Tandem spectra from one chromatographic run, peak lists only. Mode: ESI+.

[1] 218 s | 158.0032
Major (above 20% of base peak): m/z 158.0032, 106.9909, 99.0850, 116.9771, 95.0832
Minor (below 20%): m/z 130.0109, 148.0178, 140.1129, 125.0024, 96.9630, 133.9659

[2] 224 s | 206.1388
Major (above 20% of base peak): m/z 206.1405
Minor (below 20%): m/z 173.0918, 149.0596, 146.9957, 202.9905, 171.1247, 84.9585

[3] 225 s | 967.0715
Major (above 20% of base peak): m/z 922.0135, 923.0187
Minor (below 20%): m/z 677.9699, 790.0005, 922.1343, 924.0126, 453.9452, 350.9688, 276.9590, 791.0025

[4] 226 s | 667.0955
Major (above 20% of base peak): m/z 622.0308
Minor (below 20%): m/z 540.0117, 456.0298, 351.9685, 623.0350, 477.9938, 331.9455, 624.0256, 349.9643, 573.9528, 362.9061, 596.0516, 194.9959, 392.0415, 540.1934, 576.1138, 484.9254, 553.0302, 512.0921, 573.8641, 475.9911, 270.9132

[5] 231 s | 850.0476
Major (above 20% of base peak): m/z 807.9958, 850.0560, 809.0206, 697.7372, 340.9611, 247.9374, 227.0022, 232.9134, 246.9205, 228.1149, 471.0994, 226.1075, 418.7072
Minor (below 20%): m/z 403.8871, 348.7553, 416.8122, 336.8873, 422.8252, 640.9012, 455.0352, 611.9808, 472.8299

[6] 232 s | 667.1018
Major (above 20% of base peak): m/z 622.0275
Minor (below 20%): m/z 623.0312, 190.8464, 624.0106, 413.9712, 442.8514, 372.9803, 621.9545, 312.0681, 353.7019, 266.9954, 389.1961, 627.1849, 483.0226, 455.9832, 467.0386, 622.1357, 415.9676, 185.9421, 446.1459, 435.9793, 539.9991

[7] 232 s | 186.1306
Major (above 20% of base peak): m/z 186.1317, 163.1131, 127.0940, 181.1261, 145.1049, 114.9704
Minor (below 20%): m/z 99.0640, 145.9303, 107.0486, 165.1095, 163.0417, 131.9256, 171.1496

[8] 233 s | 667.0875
Major (above 20% of base peak): m/z 622.0284
Minor (below 20%): m/z 391.9804, 307.0731, 336.1089, 168.1033, 540.0090, 229.1197, 415.8235, 292.9289, 415.9557, 289.9462, 558.0140, 370.9429, 622.1421, 457.9849, 243.9309, 283.0356, 186.9638, 576.9170, 384.0325, 410.7588, 623.0461

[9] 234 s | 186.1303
Major (above 20% of base peak): m/z 163.1139, 186.1321, 145.1007, 99.0601
Minor (below 20%): m/z 127.0927, 181.1309

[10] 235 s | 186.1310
Major (above 20% of base peak): m/z 186.1311, 163.1153, 127.0946, 145.1047, 146.1055, 164.1193
Minor (below 20%): m/z 181.1274, 168.1249, 145.0016, 161.9748, 182.1277, 128.1007

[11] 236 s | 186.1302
Major (above 20% of base peak): m/z 163.1154, 186.1304, 145.1052, 127.0943
Minor (below 20%): m/z 164.1186, 119.9769, 97.1012, 103.0582, 168.1036, 84.9453, 75.0246, 99.0615, 165.1159, 148.0171, 118.9426

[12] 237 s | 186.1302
Major (above 20% of base peak): m/z 145.1065, 163.1159, 127.0934, 103.0577, 84.0848
Minor (below 20%): m/z 90.9738, 164.1174, 158.1227, 164.0904, 85.1024, 125.9912

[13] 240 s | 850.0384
Major (above 20% of base peak): m/z 807.9996, 675.9850, 850.0453, 184.0954, 808.9960
Minor (below 20%): m/z 312.0045, 226.1241, 228.9291, 340.9193, 400.9358, 317.9344, 809.0894, 459.8138, 299.8934, 652.8920, 364.6936, 422.9821, 456.9252, 734.9678, 579.7394, 646.8130, 545.9563

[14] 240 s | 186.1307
Major (above 20% of base peak): m/z 163.1163, 125.0364, 166.0387, 163.9681, 181.9483, 145.0858, 123.1222, 167.1458
Minor (below 20%): m/z 139.9918, 163.9422, 93.0362, 153.9544, 181.1251, 111.0602, 145.1067, 165.1092, 117.0736, 164.1181, 171.9657

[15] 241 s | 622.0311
Major (above 20% of base peak): m/z 622.0264
Minor (below 20%): m/z 540.0069, 289.9520, 291.9315, 393.9798, 265.9603, 245.9202, 292.9343, 345.9260, 353.9564, 287.9443, 277.9936, 619.4453, 351.9637, 290.9263, 181.0715, 307.9563, 391.9723, 309.9492, 415.9747, 459.0572, 519.9794

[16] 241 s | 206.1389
Major (above 20% of base peak): m/z 206.1410
Minor (below 20%): m/z 102.0549, 187.0385, 182.9682, 76.0736, 177.0022, 164.0841, 125.9893

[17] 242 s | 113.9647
Major (above 20% of base peak): m/z 113.9635, 86.0650
Minor (below 20%): m/z 100.9377

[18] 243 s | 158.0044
Major (above 20% of base peak): m/z 158.0039, 106.9912, 116.9774, 125.0072
Minor (below 20%): m/z 128.9500, 130.0060, 115.9494

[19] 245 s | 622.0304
Major (above 20% of base peak): m/z 622.0295
Minor (below 20%): m/z 540.0060, 250.9211, 579.8956, 537.3352, 264.9537, 267.9514, 477.9838, 542.0584, 226.9158, 392.0279, 576.9763, 415.9704, 541.0036, 268.9778, 537.8284, 411.1499, 393.9655, 247.9937, 269.9250, 318.9111, 620.0059

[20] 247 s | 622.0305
Major (above 20% of base peak): m/z 622.0334
Minor (below 20%): m/z 310.9275, 227.9772, 481.0651, 568.9628, 540.0059, 83.0225, 242.9291, 391.9719, 475.9992, 272.9879, 371.9873, 289.9957, 352.3328, 447.3045, 244.0928, 268.9868, 471.7515, 559.0173, 286.9283, 433.9641, 260.8989

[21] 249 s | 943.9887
Major (above 20% of base peak): m/z 943.9977
Minor (below 20%): m/z 716.1555, 608.6981, 633.0455, 376.4468, 922.8651, 828.6691, 342.9506, 550.8029, 678.9565, 925.0880, 733.8248, 775.9680, 486.1152, 871.7759, 518.7728, 898.3467, 905.2370, 702.8410, 743.8011, 475.1387, 878.8598

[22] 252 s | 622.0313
Major (above 20% of base peak): m/z 622.0284
Minor (below 20%): m/z 477.9850, 558.0204, 269.9460, 290.9204, 309.9325, 269.9970, 540.0178, 475.9823, 332.9480, 351.3945, 555.3061, 539.9958, 478.9849, 289.9394, 456.0084, 584.0341, 229.9221, 268.9843, 287.9539, 167.9268, 247.9924

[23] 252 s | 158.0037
Major (above 20% of base peak): m/z 158.0073, 116.9755, 125.0024
Minor (below 20%): m/z 148.0218, 117.0507, 153.9551, 117.0046

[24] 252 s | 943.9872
Major (above 20% of base peak): m/z 943.9885
Minor (below 20%): m/z 699.6493, 390.8510, 552.9594, 424.7325, 546.8698, 742.9396, 573.7319, 835.1786, 863.7995, 899.5386, 850.7703, 869.0814

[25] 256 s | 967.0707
Major (above 20% of base peak): m/z 922.0117, 923.0142
Minor (below 20%): m/z 924.0184, 921.9067, 677.9799, 615.9460

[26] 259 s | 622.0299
Major (above 20% of base peak): m/z 622.0290
Minor (below 20%): m/z 351.9542, 540.0087, 227.9342, 477.9904, 446.6886, 514.9771, 163.0004, 289.9955, 455.9879, 234.8953, 395.8038, 414.9738, 261.1481, 475.9954, 587.0529, 270.9133, 498.0055, 507.2390, 394.9691, 309.9571, 352.9359

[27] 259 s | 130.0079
Major (above 20% of base peak): m/z 130.0089
Minor (below 20%): m/z 125.0004, 113.0579, 86.0982, 127.0153

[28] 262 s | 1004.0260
Major (above 20% of base peak): m/z 943.9938, 945.0093
Minor (below 20%): m/z 433.9727, 945.0654, 350.9996, 549.1661, 540.1444, 946.0223, 834.9586, 413.0405, 894.7963, 945.9067, 995.4943, 922.5753, 947.8468, 921.9514, 960.1568

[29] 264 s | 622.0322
Major (above 20% of base peak): m/z 622.0294
Minor (below 20%): m/z 540.0293, 476.0014, 268.9738, 311.9457, 590.6845, 349.9561, 225.0183, 558.0140, 441.1230, 227.9266, 458.9730, 309.9446, 287.9441, 560.0168, 250.9119, 353.8351, 253.0793, 168.0001, 517.9560, 393.9649, 493.9180

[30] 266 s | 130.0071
Major (above 20% of base peak): m/z 130.0101, 116.9878
Minor (below 20%): m/z 97.0089

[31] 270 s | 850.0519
Major (above 20% of base peak): m/z 808.0009, 850.0522, 340.9280, 784.5014, 317.9402, 378.9825, 501.1220, 623.8882, 690.6787, 808.8978, 809.0034, 568.9534
Minor (below 20%): m/z 547.1240, 739.7823, 622.8901, 434.9682, 330.8201, 271.1201, 359.1519, 343.6987, 658.7275, 833.7355

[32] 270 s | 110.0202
Major (above 20% of base peak): m/z 110.0163, 99.9483, 100.1200
Minor (below 20%): m/z 77.9999

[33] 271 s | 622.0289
Major (above 20% of base peak): m/z 622.0279
Minor (below 20%): m/z 331.9572, 539.9968, 475.9825, 226.9130, 292.9241, 244.1000, 353.3952, 449.0287, 447.7922, 267.9383, 232.9338, 559.0253, 274.9303, 455.9961, 373.9706, 250.9108, 318.9438, 430.0059, 392.0353, 351.9691, 248.9940

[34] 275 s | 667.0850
Major (above 20% of base peak): m/z 622.0189, 623.0231, 431.7273, 455.9933, 539.9841, 571.4437, 252.9930, 448.0229, 498.3438, 664.3277, 393.2949
Minor (below 20%): m/z 624.0609, 412.2661, 349.9378, 455.0381, 393.9693, 527.2902, 661.4078, 461.2440, 556.7723, 512.9918, 393.1046

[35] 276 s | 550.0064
Major (above 20% of base peak): m/z 526.9921, 224.9398, 399.4922, 431.2349, 424.8321, 520.0103, 538.5057, 115.9600, 189.8608, 230.0634, 367.2762, 482.4149, 490.0621
Minor (below 20%): m/z 432.8144, 377.0121, 359.8872, 534.1852, 492.7091, 523.9638, 384.7466, 515.1227

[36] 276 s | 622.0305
Major (above 20% of base peak): m/z 622.0289
Minor (below 20%): m/z 540.0084, 290.9243, 393.9601, 349.9667, 558.0198, 421.8452, 415.9743, 412.0001, 295.1820, 117.9979, 412.9790, 424.9525, 241.0228, 402.0136, 577.7263, 269.9291, 245.9810, 500.7292, 541.0151, 416.9732, 477.9799

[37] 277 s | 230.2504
Major (above 20% of base peak): m/z 230.2465
Minor (below 20%): m/z 200.9705, 128.9841, 189.9201, 145.9249, 189.9535

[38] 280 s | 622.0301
Major (above 20% of base peak): m/z 622.0293
Minor (below 20%): m/z 540.0042, 269.9361, 475.9955, 290.9221, 351.9755, 385.0235, 439.4462, 209.7996, 558.0161, 331.9431, 186.9583, 243.9337, 540.0540, 244.9286, 287.9409, 395.9673, 450.1184, 311.9524, 185.9455, 271.9244, 436.8992

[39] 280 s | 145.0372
Major (above 20% of base peak): m/z 104.0068, 145.0352
Minor (below 20%): m/z 122.0182

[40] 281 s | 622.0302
Major (above 20% of base peak): m/z 622.0261
Minor (below 20%): m/z 477.9882, 413.9728, 229.9296, 290.9327, 455.9940, 540.9859, 289.9535, 160.9962, 414.9695, 540.0212, 476.0114, 352.9796, 212.9182, 252.9356, 226.9134, 371.9765, 522.0834, 415.9733, 269.9377, 221.9323, 234.8680

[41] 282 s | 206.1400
Major (above 20% of base peak): m/z 206.1423
Minor (below 20%): m/z 111.1137, 137.1323, 165.9683, 170.1163, 194.0620, 87.9629

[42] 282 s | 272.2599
Major (above 20% of base peak): m/z 272.2559, 254.2435, 131.9281, 166.9901, 211.1551, 211.0047, 251.0775, 247.9775, 212.9047

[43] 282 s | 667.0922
Major (above 20% of base peak): m/z 622.0317, 447.0470, 342.0127, 334.9379, 616.6095
Minor (below 20%): m/z 540.0380, 568.2265, 394.1177, 375.0042, 259.0776, 450.7689, 609.8578, 535.9761, 486.0128, 348.8782, 583.0145, 367.0273, 610.7491, 527.1149, 477.9733, 533.7892, 623.0607

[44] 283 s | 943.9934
Major (above 20% of base peak): m/z 943.9943
Minor (below 20%): m/z 422.9872, 556.8516, 764.6478, 809.9597, 828.4804, 780.4482, 638.0751, 718.6165, 645.0125, 671.7774, 419.7865, 796.7623, 472.0005, 410.8891, 931.5675, 809.0037, 941.1733, 746.7689, 870.7045, 940.8195, 692.0095

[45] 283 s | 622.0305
Major (above 20% of base peak): m/z 622.0266
Minor (below 20%): m/z 352.9432, 254.9221, 477.9915, 309.9471, 336.9658, 270.9247, 351.9608, 269.9359, 573.5377, 381.2271, 383.8925, 174.0285, 540.0295, 497.0126, 225.9223, 407.0018, 413.9930, 307.9534, 476.0050, 333.0055, 392.8787

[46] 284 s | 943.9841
Major (above 20% of base peak): m/z 943.9980
Minor (below 20%): m/z 448.7740, 832.5706, 550.7453, 706.4355, 347.2034, 696.6838, 785.1963, 866.9263, 790.9500, 880.6754, 864.8350, 847.6968, 596.0320, 641.1342, 838.8968, 904.8986, 884.7535, 625.6888

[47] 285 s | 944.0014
Major (above 20% of base peak): m/z 944.0110
Minor (below 20%): m/z 793.8826, 488.8236, 759.8961, 746.8492, 792.7010, 408.8471, 826.3325, 896.7582, 443.1523, 841.0559, 384.9011, 662.9984, 701.7654, 679.7425, 902.9406, 907.0809, 300.9016, 640.5760, 858.6575, 874.6683, 787.7991

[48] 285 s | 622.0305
Major (above 20% of base peak): m/z 622.0267
Minor (below 20%): m/z 540.0029, 477.9916, 274.9238, 393.9912, 475.9961, 541.0176, 331.9620, 366.0695, 501.0833, 291.9992, 371.9647, 457.9857, 245.9357, 381.8552, 316.9477, 560.0502, 249.1151, 438.1923, 228.9573, 294.9402, 483.9569

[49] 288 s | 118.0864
Major (above 20% of base peak): m/z 118.0850
Minor (below 20%): m/z 113.9628

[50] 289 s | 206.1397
Major (above 20% of base peak): m/z 206.1359
Minor (below 20%): m/z 157.9963, 166.0467

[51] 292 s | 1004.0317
Major (above 20% of base peak): m/z 943.9834, 818.8250, 944.0876
Minor (below 20%): m/z 789.9952, 635.0601, 944.9920, 228.1280, 749.8838, 945.9884, 821.7619, 622.0140, 807.0186, 423.0362, 676.4990, 871.5037, 579.0036, 539.7252, 680.0824, 560.7760, 944.5874, 574.7199, 887.0195

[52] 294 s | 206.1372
Major (above 20% of base peak): m/z 188.1295, 162.0629, 102.0526, 170.1171, 123.0783, 76.0781

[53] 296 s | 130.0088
Major (above 20% of base peak): m/z 130.0082, 128.9155, 129.0629
Minor (below 20%): m/z 130.1534, 130.0832

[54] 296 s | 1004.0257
Major (above 20% of base peak): m/z 943.9990, 945.0032, 227.1256, 202.9223
Minor (below 20%): m/z 462.0966, 869.1348, 964.0216, 834.9370, 943.9186, 602.8893, 945.0639, 761.3375, 668.0598, 715.9526, 800.3781, 909.6158, 982.9855, 959.1627, 723.3420, 898.8622, 948.1175, 471.7909

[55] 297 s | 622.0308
Major (above 20% of base peak): m/z 622.0300
Minor (below 20%): m/z 539.9984, 274.9369, 558.0162, 351.9589, 475.9954, 393.9648, 349.9701, 522.6554, 268.9862, 333.9536, 477.9769, 435.9709, 310.9336, 497.1636, 331.9543, 562.0754, 316.9006, 395.9939, 398.9582, 233.9153, 269.9298

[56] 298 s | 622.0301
Major (above 20% of base peak): m/z 622.0319
Minor (below 20%): m/z 478.0082, 558.0210, 541.0249, 267.9375, 208.0906, 393.9678, 269.9375, 242.9282, 561.0153, 477.0121, 349.9586, 411.9754, 615.3480, 602.4885, 305.0105, 287.9442, 296.0259, 579.4738, 307.0354, 333.9488, 314.8529

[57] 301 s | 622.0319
Major (above 20% of base peak): m/z 622.0345
Minor (below 20%): m/z 393.9662, 331.9638, 249.9359, 475.9686, 227.9299, 346.9898, 516.0687, 501.1265, 396.9397, 186.9552, 427.1660, 227.9853, 267.9552, 392.0399, 272.9448, 274.9450, 269.9443, 540.0471, 560.0308, 316.8511, 336.9544

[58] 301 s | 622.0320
Major (above 20% of base peak): m/z 622.0308
Minor (below 20%): m/z 539.9965, 291.9411, 274.9334, 331.9439, 289.9379, 272.9441, 170.9688, 394.8795, 185.0337, 286.9423, 288.9236, 329.9558, 371.1736, 329.9832, 604.0274, 392.0253, 229.9257, 315.9959, 204.9706, 286.9213, 620.3375

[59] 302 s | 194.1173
Major (above 20% of base peak): m/z 194.1141, 135.0427
Minor (below 20%): m/z 170.9788, 190.9844, 172.9680

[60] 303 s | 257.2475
Major (above 20% of base peak): m/z 257.2459, 117.0936, 237.2253, 156.1391, 241.2253, 111.0721
Minor (below 20%): m/z 235.1603, 153.1271, 187.1701, 240.1929, 247.0565, 125.0922, 179.1830

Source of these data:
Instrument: maXis
Run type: blank
Method: C18 reverse phase, ESI positive, maXis
Study: Children Saliva
Tags: Saliva Childhood Caries Health
MassIVE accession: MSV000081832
